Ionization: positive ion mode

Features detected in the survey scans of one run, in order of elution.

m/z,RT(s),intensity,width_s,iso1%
334.238,535,4.8e1,6,-
536.329,535,5.5e1,3,-
158.004,535,2.1e1,3,-
100.508,539,2.3e1,22,-
186.957,540,4.8e1,13,-
158.002,540,2.2e1,4,-
291.205,540,1.5e1,6,-
141.958,541,4.0e1,4,-
130.005,541,1.6e1,9,-
130.013,543,1.7e1,4,-
110.016,544,2.8e1,6,-
158.005,545,2.1e1,6,-
419.221,546,5.0e1,7,-
425.135,547,6.9e1,5,-
410.169,547,4.8e1,4,-
323.043,547,2.0e1,4,-
486.098,547,6.9e1,3,-
488.262,547,3.8e1,4,-
147.064,547,3.5e1,4,-
154.994,547,1.6e1,4,-
826.253,548,8.2e1,3,-
281.102,548,7.2e1,4,-
369.171,548,6.0e1,4,-
487.103,548,4.4e1,5,-
489.101,548,2.8e1,4,-
370.168,548,1.8e1,4,-
119.048,548,1.6e1,4,-
476.265,548,1.7e1,3,-
130.005,549,1.7e1,4,-
182.976,550,1.6e1,3,-
288.286,550,6.4e1,4,-
139.987,550,2.3e1,8,-
391.284,551,2.5e1,4,-
141.958,553,4.9e1,5,-
115.967,555,2.1e1,4,-
100.508,555,2.0e1,11,-
128.949,556,4.9e1,8,-
277.182,556,4.9e1,5,-
130.967,556,5.3e1,19,-
169.977,557,1.7e1,8,-
158.002,557,2.9e1,11,-
184.979,557,1.7e1,5,-
130.010,558,1.6e1,10,-
139.989,559,2.6e1,8,-
111.515,559,1.5e1,6,-
110.018,559,3.5e1,33,-
214.256,560,1.4e1,5,-
128.953,560,4.8e1,13,-
140.997,561,1.8e1,3,-
186.962,563,3.8e1,4,-
288.289,564,2.7e1,3,-
158.006,565,2.5e1,3,-
228.267,566,1.6e1,4,-
186.961,568,4.3e1,4,-
111.982,568,2.5e1,8,-
156.973,568,1.6e1,8,-
111.522,569,1.5e1,3,-
128.952,570,4.8e1,29,-
110.017,570,3.4e1,8,-
316.282,570,3.6e1,5,-
100.508,570,2.6e1,30,-
130.007,572,1.8e1,14,-
139.988,573,2.7e1,5,-
111.520,573,2.1e1,7,-
143.960,574,1.5e1,6,-
182.984,576,1.6e1,5,-
113.965,577,6.0e1,26,-
111.983,577,2.5e1,6,-
141.960,578,5.8e1,36,-
130.966,579,4.9e1,9,-
110.017,580,2.8e1,10,-
140.996,580,1.5e1,8,-
169.977,582,1.9e1,11,-
130.011,582,1.5e1,4,-
275.200,583,4.8e1,5,21
184.982,583,1.6e1,10,-
111.984,584,2.2e1,6,-
143.962,586,1.8e1,3,-
944.499,586,1.6e1,5,-
1179.136,588,2.1e1,5,144
111.519,588,2.3e1,15,-
953.089,588,2.0e1,6,-
1192.149,589,1.5e1,4,-
1179.365,589,2.6e1,4,-
139.986,591,3.0e1,11,-
1179.101,591,1.4e1,3,-
113.964,592,6.4e1,7,-
158.000,592,3.1e1,4,-
130.012,593,1.5e1,5,-
140.997,594,1.6e1,5,-
105.032,595,1.5e1,4,-
128.954,595,5.6e1,8,-
110.018,595,3.5e1,36,-
141.961,596,5.0e1,19,-
130.966,596,4.1e1,11,-
186.961,596,3.8e1,4,-
143.963,597,1.6e1,3,-
158.002,598,2.5e1,8,-
387.192,599,6.1e1,4,-
130.970,600,3.7e1,4,-
113.964,601,5.6e1,40,-
111.982,601,2.2e1,12,-
154.994,601,1.8e1,6,-
128.953,604,4.1e1,12,-
158.006,605,2.3e1,4,-
446.251,605,6.7e1,3,-
502.267,605,1.8e1,4,-
140.996,606,1.5e1,12,-
112.016,606,8.3e1,62,-
130.967,607,5.2e1,24,-
141.958,607,4.1e1,2,-
111.979,608,1.9e1,7,-
319.310,608,1.8e1,4,-
186.959,608,3.7e1,7,-
158.005,610,2.7e1,4,-
346.295,611,4.5e1,4,-
191.179,611,2.3e1,4,22
143.961,611,2.3e1,4,-
253.215,611,1.8e1,3,-
141.961,612,4.6e1,5,-
184.983,613,2.5e1,5,-
130.006,613,1.5e1,6,-
1032.522,613,4.4e1,6,-
111.519,613,2.3e1,25,-
111.117,614,1.5e1,4,-
487.246,614,2.2e1,4,-
100.509,615,2.2e1,6,-
241.881,615,1.6e1,8,-
111.984,615,2.2e1,4,-
158.005,616,2.1e1,5,-
115.969,616,2.1e1,5,-
135.116,617,3.1e1,4,-
191.180,617,2.3e1,3,-
360.309,617,5.7e1,5,-
135.119,617,2.2e1,4,-
1043.509,619,5.6e1,3,92
569.237,619,4.5e1,5,-
368.649,619,3.6e1,4,-
1042.516,619,3.5e1,3,-
309.209,619,2.3e1,5,-
779.277,619,2.2e1,5,-
515.317,620,8.7e1,3,32
733.282,620,4.7e1,4,-
1370.782,620,3.1e1,3,-
615.299,620,2.9e1,5,-
568.224,620,2.8e1,3,-
616.306,620,2.0e1,4,-
571.231,620,5.4e1,6,-
678.361,620,3.0e1,4,-
128.953,622,4.2e1,10,-
139.988,623,3.2e1,10,-
141.959,623,4.8e1,18,-
141.964,625,5.7e1,5,-
112.013,625,5.4e1,5,-
1033.541,625,1.8e1,4,-
241.889,627,1.9e1,9,-
143.958,627,2.0e1,10,-
111.517,628,2.2e1,10,-
186.960,629,3.3e1,3,-
128.949,629,3.1e1,4,-
545.271,630,2.3e1,4,-
333.147,630,1.5e1,4,-
617.240,630,3.9e1,3,-
452.237,631,6.7e1,4,-
412.219,631,3.6e1,4,-
460.275,631,2.0e1,2,-
415.201,632,1.6e1,3,-
130.966,633,3.2e1,14,-
480.301,634,2.6e1,5,-
141.965,634,4.5e1,6,-
130.970,634,3.1e1,4,-
112.516,634,1.5e1,3,-
1375.710,636,6.8e1,4,100
715.322,636,5.9e1,4,-
569.235,636,3.6e1,3,-
571.236,636,3.4e1,5,-
263.233,636,2.7e1,3,-
1355.742,636,2.7e1,4,-
285.117,636,2.7e1,4,-
733.765,636,1.8e1,3,-
163.060,636,1.8e1,3,-
1370.764,636,8.5e1,3,-
293.210,636,8.2e1,5,-
368.143,636,7.6e1,4,40
1042.513,636,7.6e1,3,-
1371.750,636,6.2e1,3,-
1407.639,636,6.0e1,4,-
709.413,636,5.8e1,5,-
366.142,636,5.3e1,5,40
1382.680,636,4.2e1,3,-
269.180,636,2.7e1,6,-
728.276,636,2.6e1,5,-
628.302,636,1.4e1,6,-
1042.998,637,6.8e1,3,-
703.825,637,3.6e1,3,-
1372.776,637,3.5e1,4,-
286.123,637,3.4e1,6,-
1046.015,637,3.3e1,3,-
730.773,637,2.3e1,6,-
577.273,637,6.6e1,4,-
